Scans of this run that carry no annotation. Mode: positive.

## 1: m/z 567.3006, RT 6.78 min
147.124 (int. 60), 167.860 (int. 51), 207.096 (int. 47), 263.238 (int. 52), 272.180 (int. 43), 283.158 (int. 39), 357.697 (int. 49), 407.224 (int. 86), 420.232 (int. 42), 421.245 (int. 185), 466.245 (int. 47), 476.260 (int. 40), 479.247 (int. 138), 480.248 (int. 111), 494.267 (int. 182), 495.277 (int. 82), 510.042 (int. 51), 533.972 (int. 45), 547.382 (int. 53), 563.286 (int. 42), 565.362 (int. 40), 567.293 (int. 999)

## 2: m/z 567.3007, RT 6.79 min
270.318 (int. 29), 289.118 (int. 21), 372.228 (int. 21), 394.294 (int. 22), 407.221 (int. 49), 420.808 (int. 23), 421.239 (int. 153), 422.238 (int. 64), 435.255 (int. 41), 435.265 (int. 48), 463.272 (int. 27), 465.231 (int. 44), 476.247 (int. 29), 479.243 (int. 99), 480.237 (int. 28), 493.262 (int. 39), 494.268 (int. 196), 495.272 (int. 32), 507.274 (int. 33), 538.256 (int. 30), 552.268 (int. 25), 567.295 (int. 999)

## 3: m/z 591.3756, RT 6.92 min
49.965 (int. 34), 122.846 (int. 35), 131.025 (int. 42), 135.109 (int. 35), 215.062 (int. 37), 241.115 (int. 37), 293.856 (int. 34), 299.193 (int. 67), 309.200 (int. 82), 315.049 (int. 38), 315.115 (int. 38), 315.166 (int. 999), 316.169 (int. 227), 316.312 (int. 36), 317.163 (int. 34), 327.099 (int. 38), 333.178 (int. 124), 334.173 (int. 35), 360.119 (int. 59), 374.101 (int. 36), 560.269 (int. 40), 589.373 (int. 47)

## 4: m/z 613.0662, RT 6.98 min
134.002 (int. 76), 177.993 (int. 46), 220.004 (int. 219), 221.995 (int. 46), 223.992 (int. 49), 331.011 (int. 52), 336.082 (int. 44), 337.083 (int. 44), 344.089 (int. 50), 380.070 (int. 933), 381.071 (int. 197), 382.063 (int. 267), 383.066 (int. 40), 404.108 (int. 77), 422.080 (int. 47), 533.087 (int. 44), 534.097 (int. 60), 577.082 (int. 478), 578.085 (int. 173), 579.081 (int. 158), 580.077 (int. 71), 613.061 (int. 999)

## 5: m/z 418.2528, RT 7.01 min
257.151 (int. 5), 299.201 (int. 5), 315.173 (int. 5), 418.248 (int. 999)

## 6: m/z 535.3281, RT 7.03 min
125.129 (int. 10), 145.096 (int. 10), 157.051 (int. 56), 163.074 (int. 22), 205.083 (int. 70), 206.091 (int. 14), 227.180 (int. 12), 233.078 (int. 79), 234.082 (int. 32), 309.178 (int. 10), 339.140 (int. 12), 353.229 (int. 22), 367.140 (int. 17), 373.170 (int. 10), 375.283 (int. 21), 383.260 (int. 20), 401.268 (int. 276), 402.271 (int. 98), 403.269 (int. 19), 533.202 (int. 15), 533.373 (int. 14), 535.325 (int. 999)

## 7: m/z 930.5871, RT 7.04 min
401.262 (int. 94), 418.250 (int. 999), 419.251 (int. 278), 420.247 (int. 476), 421.248 (int. 122), 535.325 (int. 757), 536.328 (int. 330), 537.328 (int. 89), 930.586 (int. 37)

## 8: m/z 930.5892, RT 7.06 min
401.265 (int. 80), 418.250 (int. 999), 419.252 (int. 260), 420.247 (int. 276), 421.247 (int. 76), 535.325 (int. 551), 536.328 (int. 182), 537.331 (int. 32)

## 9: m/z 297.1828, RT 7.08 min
70.026 (int. 96), 103.079 (int. 100), 115.138 (int. 79), 129.071 (int. 86), 142.082 (int. 74), 146.825 (int. 77), 150.135 (int. 79), 166.127 (int. 84), 169.103 (int. 116), 173.786 (int. 84), 181.055 (int. 84), 195.114 (int. 75), 195.994 (int. 100), 199.026 (int. 84), 232.102 (int. 88), 254.214 (int. 88), 257.142 (int. 84), 257.240 (int. 103), 258.136 (int. 109), 277.154 (int. 79), 281.228 (int. 98), 297.181 (int. 999)

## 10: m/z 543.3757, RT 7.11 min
104.938 (int. 94), 117.068 (int. 79), 135.091 (int. 91), 143.035 (int. 110), 246.991 (int. 91), 264.778 (int. 77), 284.334 (int. 82), 291.164 (int. 875), 292.169 (int. 358), 308.954 (int. 80), 309.176 (int. 999), 310.177 (int. 297), 311.161 (int. 96), 327.168 (int. 96), 332.187 (int. 80), 353.218 (int. 103), 409.262 (int. 77), 420.772 (int. 91), 474.255 (int. 82), 507.341 (int. 98), 540.355 (int. 89), 543.373 (int. 276)

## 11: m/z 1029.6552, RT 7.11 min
215.070 (int. 34), 349.129 (int. 38), 401.265 (int. 109), 517.313 (int. 269), 518.321 (int. 92), 532.280 (int. 32), 533.288 (int. 63), 534.291 (int. 56), 535.327 (int. 999), 536.328 (int. 300), 537.332 (int. 133), 537.428 (int. 31), 539.187 (int. 31), 1029.643 (int. 80)

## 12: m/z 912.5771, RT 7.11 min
297.182 (int. 52), 298.185 (int. 34), 321.132 (int. 33), 401.265 (int. 32), 418.249 (int. 999), 419.253 (int. 382), 420.246 (int. 389), 421.248 (int. 86), 422.248 (int. 32), 517.312 (int. 171), 518.322 (int. 125), 535.305 (int. 31), 613.101 (int. 45), 615.089 (int. 31), 912.576 (int. 49)

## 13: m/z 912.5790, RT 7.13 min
418.348 (int. 999), 419.352 (int. 314), 420.345 (int. 315), 421.350 (int. 177), 517.439 (int. 238), 518.442 (int. 59)

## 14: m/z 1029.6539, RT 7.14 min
165.175 (int. 40), 233.130 (int. 41), 297.822 (int. 37), 321.206 (int. 88), 355.205 (int. 43), 401.358 (int. 103), 402.361 (int. 44), 408.321 (int. 39), 411.093 (int. 38), 517.436 (int. 279), 518.443 (int. 97), 532.408 (int. 59), 533.416 (int. 189), 534.405 (int. 124), 535.450 (int. 999), 536.459 (int. 241), 537.460 (int. 92), 538.465 (int. 52), 564.352 (int. 41), 577.248 (int. 61), 593.213 (int. 52), 631.227 (int. 44)

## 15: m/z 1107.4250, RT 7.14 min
212.085 (int. 33), 347.122 (int. 43), 394.177 (int. 40), 517.436 (int. 70), 528.837 (int. 34), 556.216 (int. 37), 559.530 (int. 35), 577.259 (int. 999), 578.260 (int. 284), 579.260 (int. 511), 580.264 (int. 231), 581.265 (int. 92), 586.544 (int. 37), 597.645 (int. 43), 613.242 (int. 637), 614.249 (int. 320), 615.245 (int. 854), 616.250 (int. 191), 617.251 (int. 198), 618.258 (int. 92), 619.258 (int. 43), 629.228 (int. 38)

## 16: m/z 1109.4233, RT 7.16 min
380.174 (int. 62), 515.392 (int. 63), 530.389 (int. 63), 562.325 (int. 69), 577.253 (int. 303), 578.266 (int. 97), 579.274 (int. 898), 580.279 (int. 132), 581.177 (int. 80), 581.273 (int. 346), 582.269 (int. 183), 613.234 (int. 345), 614.219 (int. 84), 614.231 (int. 128), 615.257 (int. 999), 616.257 (int. 342), 617.254 (int. 674), 618.071 (int. 60), 618.259 (int. 249), 619.259 (int. 301), 620.234 (int. 129), 620.273 (int. 80)

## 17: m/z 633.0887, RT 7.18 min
142.069 (int. 113), 215.143 (int. 92), 231.075 (int. 92), 232.778 (int. 94), 253.149 (int. 158), 266.165 (int. 108), 297.168 (int. 103), 347.257 (int. 119), 360.238 (int. 117), 380.238 (int. 147), 401.272 (int. 106), 435.239 (int. 101), 525.305 (int. 140), 536.255 (int. 108), 562.355 (int. 126), 592.138 (int. 101), 595.105 (int. 255), 596.072 (int. 101), 597.102 (int. 177), 598.121 (int. 232), 631.082 (int. 999), 633.082 (int. 586)

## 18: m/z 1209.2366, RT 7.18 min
274.799 (int. 37), 399.798 (int. 36), 417.011 (int. 34), 563.337 (int. 31), 570.512 (int. 32), 577.112 (int. 49), 578.111 (int. 33), 579.134 (int. 279), 580.133 (int. 105), 581.132 (int. 238), 582.134 (int. 47), 583.125 (int. 47), 593.138 (int. 33), 610.840 (int. 38), 613.083 (int. 33), 615.109 (int. 999), 616.112 (int. 335), 617.110 (int. 767), 618.111 (int. 310), 619.106 (int. 250), 620.102 (int. 33), 620.131 (int. 65)

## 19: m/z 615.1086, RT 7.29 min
206.030 (int. 109), 207.030 (int. 115), 239.984 (int. 133), 260.272 (int. 111), 339.685 (int. 107), 380.068 (int. 178), 382.069 (int. 225), 394.084 (int. 999), 395.092 (int. 313), 396.083 (int. 344), 457.165 (int. 109), 577.123 (int. 489), 578.098 (int. 140), 578.131 (int. 224), 579.125 (int. 364), 580.128 (int. 119), 581.108 (int. 196), 581.141 (int. 224), 582.120 (int. 123), 589.921 (int. 119), 613.093 (int. 228), 615.107 (int. 455)

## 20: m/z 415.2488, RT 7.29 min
157.105 (int. 128), 164.037 (int. 124), 175.079 (int. 107), 181.000 (int. 124), 184.074 (int. 120), 187.121 (int. 91), 189.051 (int. 126), 205.201 (int. 104), 213.090 (int. 100), 266.184 (int. 96), 280.166 (int. 94), 291.164 (int. 124), 301.135 (int. 94), 331.659 (int. 94), 360.416 (int. 111), 382.137 (int. 102), 395.211 (int. 111), 399.324 (int. 109), 412.184 (int. 100), 413.183 (int. 104), 413.284 (int. 174), 415.246 (int. 999)

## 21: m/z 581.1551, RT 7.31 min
169.046 (int. 63), 206.025 (int. 86), 221.948 (int. 67), 222.016 (int. 63), 225.126 (int. 74), 231.056 (int. 79), 242.011 (int. 77), 261.082 (int. 67), 274.331 (int. 67), 316.130 (int. 110), 331.127 (int. 89), 331.192 (int. 74), 360.127 (int. 999), 361.124 (int. 108), 362.120 (int. 121), 398.120 (int. 72), 416.223 (int. 69), 474.904 (int. 66), 475.285 (int. 66), 545.171 (int. 67), 579.220 (int. 67), 581.150 (int. 843)

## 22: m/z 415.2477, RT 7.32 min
105.069 (int. 153), 130.040 (int. 164), 143.079 (int. 164), 171.125 (int. 150), 172.116 (int. 174), 173.099 (int. 171), 183.114 (int. 157), 195.161 (int. 181), 208.953 (int. 160), 217.104 (int. 160), 223.115 (int. 167), 241.092 (int. 181), 254.779 (int. 157), 269.203 (int. 178), 276.147 (int. 153), 301.142 (int. 160), 315.136 (int. 171), 359.200 (int. 160), 360.057 (int. 174), 399.279 (int. 244), 413.260 (int. 299), 415.243 (int. 999)

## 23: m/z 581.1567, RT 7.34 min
45.964 (int. 88), 148.078 (int. 88), 149.095 (int. 90), 205.090 (int. 88), 206.024 (int. 102), 208.084 (int. 107), 236.252 (int. 85), 249.982 (int. 109), 277.173 (int. 83), 297.176 (int. 85), 316.131 (int. 160), 341.142 (int. 87), 360.121 (int. 999), 361.125 (int. 149), 362.113 (int. 215), 363.080 (int. 87), 398.096 (int. 88), 423.248 (int. 90), 463.390 (int. 85), 466.897 (int. 85), 516.389 (int. 87), 562.053 (int. 96)

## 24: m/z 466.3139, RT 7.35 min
119.090 (int. 70), 121.068 (int. 84), 143.095 (int. 106), 150.037 (int. 79), 159.127 (int. 72), 185.115 (int. 93), 195.130 (int. 75), 202.100 (int. 102), 208.094 (int. 77), 269.222 (int. 87), 280.043 (int. 85), 316.140 (int. 74), 320.209 (int. 90), 321.232 (int. 79), 328.178 (int. 75), 383.211 (int. 75), 412.681 (int. 79), 421.714 (int. 80), 427.136 (int. 85), 447.303 (int. 82), 463.248 (int. 77), 466.315 (int. 999)

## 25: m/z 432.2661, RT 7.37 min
109.105 (int. 67), 134.109 (int. 65), 144.892 (int. 68), 158.961 (int. 96), 159.127 (int. 56), 163.123 (int. 61), 174.042 (int. 56), 187.105 (int. 54), 188.034 (int. 68), 194.103 (int. 85), 211.194 (int. 57), 213.131 (int. 120), 214.131 (int. 54), 216.049 (int. 63), 218.110 (int. 59), 234.128 (int. 71), 249.155 (int. 59), 272.195 (int. 56), 303.179 (int. 54), 323.254 (int. 54), 348.196 (int. 72), 432.263 (int. 999)

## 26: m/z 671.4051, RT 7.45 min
229.125 (int. 49), 322.200 (int. 43), 326.210 (int. 55), 347.197 (int. 999), 348.200 (int. 229), 368.196 (int. 39), 369.231 (int. 57), 371.163 (int. 43), 667.379 (int. 42), 668.395 (int. 35), 671.400 (int. 345)

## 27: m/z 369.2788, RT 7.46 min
77.970 (int. 74), 113.023 (int. 71), 119.092 (int. 84), 121.102 (int. 89), 131.995 (int. 77), 151.148 (int. 67), 160.116 (int. 68), 166.076 (int. 81), 185.024 (int. 73), 197.014 (int. 67), 201.060 (int. 68), 218.187 (int. 67), 264.194 (int. 67), 301.350 (int. 81), 309.218 (int. 80), 326.221 (int. 78), 351.209 (int. 67), 352.210 (int. 74), 367.156 (int. 173), 367.227 (int. 275), 367.729 (int. 265), 369.278 (int. 999)

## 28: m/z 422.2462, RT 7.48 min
147.114 (int. 50), 148.023 (int. 58), 154.089 (int. 51), 171.091 (int. 54), 174.787 (int. 55), 200.105 (int. 51), 223.178 (int. 57), 238.080 (int. 62), 247.278 (int. 55), 252.962 (int. 52), 275.077 (int. 50), 309.151 (int. 53), 343.279 (int. 51), 347.243 (int. 51), 347.276 (int. 52), 387.132 (int. 49), 405.313 (int. 58), 407.299 (int. 55), 419.256 (int. 70), 420.247 (int. 209), 420.297 (int. 59), 422.242 (int. 999)

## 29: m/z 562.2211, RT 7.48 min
120.089 (int. 56), 149.056 (int. 58), 157.011 (int. 70), 186.060 (int. 50), 189.164 (int. 47), 195.114 (int. 59), 205.120 (int. 185), 206.126 (int. 91), 245.121 (int. 76), 279.235 (int. 54), 341.177 (int. 95), 359.184 (int. 98), 359.691 (int. 49), 362.278 (int. 51), 377.252 (int. 56), 424.228 (int. 51), 458.307 (int. 50), 485.191 (int. 49), 489.585 (int. 56), 557.454 (int. 49), 559.172 (int. 94), 562.217 (int. 999)

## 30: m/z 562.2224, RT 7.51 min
140.059 (int. 83), 141.823 (int. 73), 185.020 (int. 76), 205.123 (int. 111), 206.132 (int. 70), 279.228 (int. 104), 309.170 (int. 76), 317.178 (int. 121), 320.270 (int. 77), 331.145 (int. 123), 331.180 (int. 86), 333.150 (int. 156), 333.235 (int. 77), 341.182 (int. 98), 342.183 (int. 84), 377.248 (int. 86), 393.141 (int. 73), 404.328 (int. 80), 463.417 (int. 87), 550.264 (int. 78), 560.267 (int. 93), 562.217 (int. 999)

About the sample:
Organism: Cyanobacteria
Instrument: maXis
Method: maXis instrument
Study: Cyanobacterial collection Plate31
MassIVE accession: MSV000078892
